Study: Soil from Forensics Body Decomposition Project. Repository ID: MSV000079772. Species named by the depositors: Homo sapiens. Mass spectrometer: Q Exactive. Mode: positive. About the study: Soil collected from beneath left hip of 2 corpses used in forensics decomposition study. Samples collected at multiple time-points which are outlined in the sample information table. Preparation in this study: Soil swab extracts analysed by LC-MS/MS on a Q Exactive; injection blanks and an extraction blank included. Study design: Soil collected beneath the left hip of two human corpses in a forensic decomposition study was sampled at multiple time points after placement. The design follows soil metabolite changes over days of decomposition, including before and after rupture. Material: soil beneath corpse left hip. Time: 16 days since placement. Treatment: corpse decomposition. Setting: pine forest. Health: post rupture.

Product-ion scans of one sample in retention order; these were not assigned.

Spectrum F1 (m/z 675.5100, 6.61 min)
Peak m/z|Intensity %
675.508|100.0
200.237|15.7
393.260|9.4
588.465|7.2
337.235|5.7
435.291|5.4
201.244|4.5
128.033|3.9
321.244|3.5
589.471|3.1

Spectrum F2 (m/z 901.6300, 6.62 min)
Peak m/z|Intensity %
433.298|100.0
229.001|58.4
434.301|54.5
435.298|25.7
147.120|22.6
247.016|20.5
325.082|20.0
214.989|17.2
579.391|15.5
254.967|15.3

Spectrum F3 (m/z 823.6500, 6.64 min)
Peak m/z|Intensity %
823.646|100.0
130.160|2.1
95.087|1.6
527.326|1.5
485.688|1.4
183.048|1.3

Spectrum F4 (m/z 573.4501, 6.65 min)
Peak m/z|Intensity %
573.447|100.0
291.193|40.7
319.227|12.0
292.201|4.8
81.071|4.8
317.212|4.6
549.986|3.9
100.113|3.9
462.330|3.8
95.086|3.8

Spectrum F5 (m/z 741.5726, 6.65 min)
Peak m/z|Intensity %
741.567|100.0
95.087|3.9
229.005|3.5
468.437|3.0
540.073|2.7
360.049|2.7

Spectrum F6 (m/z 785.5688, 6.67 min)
Peak m/z|Intensity %
785.574|100.0
229.002|12.8
213.009|4.6
230.005|4.4
247.014|3.0
214.989|1.7
281.108|1.6
165.138|1.1
310.236|1.1
756.335|1.1

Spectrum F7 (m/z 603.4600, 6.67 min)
Peak m/z|Intensity %
603.457|100.0
130.159|53.2
291.193|15.3
319.225|13.2
321.245|7.2
177.130|7.1
320.232|4.2
292.200|2.4
441.328|2.4
207.104|2.4

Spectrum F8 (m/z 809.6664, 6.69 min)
Peak m/z|Intensity %
809.665|100.0
229.004|0.6

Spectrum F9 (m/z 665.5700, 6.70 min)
Peak m/z|Intensity %
171.014|100.0
665.570|54.9
391.306|22.1
155.019|19.9
643.587|17.8
153.003|11.8
644.589|4.4
172.014|4.2
407.300|3.1
392.309|2.9

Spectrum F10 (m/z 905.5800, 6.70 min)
Peak m/z|Intensity %
905.580|100.0
91.058|4.9
299.062|4.8
359.035|4.5
239.099|4.2
355.075|3.7
167.058|3.3
429.097|2.9
285.013|1.6
225.044|1.2

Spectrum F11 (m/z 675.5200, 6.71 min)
Peak m/z|Intensity %
675.516|100.0
393.261|46.0
394.263|10.9
200.237|8.6
313.219|8.4
295.215|4.5
337.241|4.4
335.223|3.7
81.071|1.8
136.063|1.6

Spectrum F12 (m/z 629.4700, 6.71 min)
Peak m/z|Intensity %
629.475|100.0
291.198|14.0
317.208|13.7
319.230|8.4
373.241|7.1
265.197|6.4
292.200|5.5
89.061|2.9
95.087|2.8
293.214|2.5

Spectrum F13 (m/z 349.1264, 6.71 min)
Peak m/z|Intensity %
349.127|100.0
173.071|14.6
151.099|9.4
89.061|9.1
85.103|4.4
133.087|3.7
179.094|2.9
305.272|1.6
199.050|1.4
333.269|1.2

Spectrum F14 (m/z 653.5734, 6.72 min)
Peak m/z|Intensity %
653.572|100.0
185.030|68.1
171.014|36.5
169.035|19.6
167.019|12.4
155.019|9.6
186.033|6.3
153.005|5.2
172.017|4.3
151.025|2.7

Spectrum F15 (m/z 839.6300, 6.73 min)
Peak m/z|Intensity %
839.639|100.0
485.778|1.9
600.263|1.8
656.940|1.6

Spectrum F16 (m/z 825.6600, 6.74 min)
Peak m/z|Intensity %
825.657|100.0
766.397|1.5
460.163|1.3
239.019|1.2
216.225|1.2
208.156|1.1
87.908|0.9

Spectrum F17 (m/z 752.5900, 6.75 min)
Peak m/z|Intensity %
752.594|100.0
91.629|5.8
130.160|5.4
275.667|5.3

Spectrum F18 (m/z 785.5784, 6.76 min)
Peak m/z|Intensity %
785.575|100.0
229.005|7.0
213.010|2.4
214.989|1.7
124.088|1.5
230.004|1.3
449.301|1.3
783.425|1.2
651.461|1.2
143.861|1.0

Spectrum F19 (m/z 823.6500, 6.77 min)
Peak m/z|Intensity %
823.645|100.0
200.240|6.9
613.635|1.5
600.221|1.5
321.721|1.5
201.244|1.5
688.696|1.4

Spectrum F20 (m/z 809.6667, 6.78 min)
Peak m/z|Intensity %
809.666|100.0
229.004|0.6

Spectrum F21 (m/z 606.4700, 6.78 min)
Peak m/z|Intensity %
606.471|100.0
348.252|18.9
130.161|7.6
349.258|3.6
200.241|2.7
334.244|2.2
185.994|1.9
427.807|1.9
571.682|1.8
116.126|1.7

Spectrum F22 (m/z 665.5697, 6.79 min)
Peak m/z|Intensity %
171.014|100.0
665.569|62.2
155.019|21.4
391.305|20.9
643.586|15.2
153.003|11.3
172.014|4.9
644.590|4.6
407.299|3.7
392.307|2.9

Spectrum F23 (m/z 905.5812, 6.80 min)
Peak m/z|Intensity %
905.580|100.0
359.029|5.2
299.062|4.5
239.099|4.3
355.070|3.9
91.058|3.9
225.047|3.4
167.058|3.2
429.096|2.3
285.013|1.1

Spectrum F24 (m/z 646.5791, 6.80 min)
Peak m/z|Intensity %
98.985|100.0
200.240|57.1
85.102|18.3
201.243|7.9
95.087|6.5
582.450|5.8
130.160|5.6
89.061|5.0
303.676|5.0
103.048|4.7

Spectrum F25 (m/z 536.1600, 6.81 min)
Peak m/z|Intensity %
299.061|100.0
167.055|39.4
300.062|27.7
91.058|18.1
344.982|12.7
149.045|12.2
281.051|10.4
415.036|9.9
301.210|9.9
359.028|9.2

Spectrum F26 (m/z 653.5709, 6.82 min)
Peak m/z|Intensity %
653.572|100.0
185.030|71.0
171.014|44.8
169.035|18.9
167.019|11.5
155.019|10.0
186.032|8.5
153.005|7.3
172.017|4.7
270.318|3.9

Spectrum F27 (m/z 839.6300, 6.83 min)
Peak m/z|Intensity %
839.638|100.0
821.635|1.9
246.266|1.9
822.643|1.8
640.227|1.6
220.956|1.4
139.853|1.3

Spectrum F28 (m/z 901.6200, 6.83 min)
Peak m/z|Intensity %
433.298|100.0
434.301|57.5
229.002|56.1
435.306|28.2
147.122|27.1
91.059|9.8
214.988|9.0
325.081|8.9
281.110|8.3
255.001|8.2

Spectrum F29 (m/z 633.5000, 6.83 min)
Peak m/z|Intensity %
633.506|100.0
200.237|78.9
90.978|6.1
201.243|5.5
158.966|2.7
329.247|2.4

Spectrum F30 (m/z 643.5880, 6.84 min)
Peak m/z|Intensity %
98.985|100.0
171.016|60.5
85.103|42.0
89.061|39.7
341.214|28.2
200.240|13.3
133.087|13.0
435.482|9.3
613.129|8.1
155.022|7.7
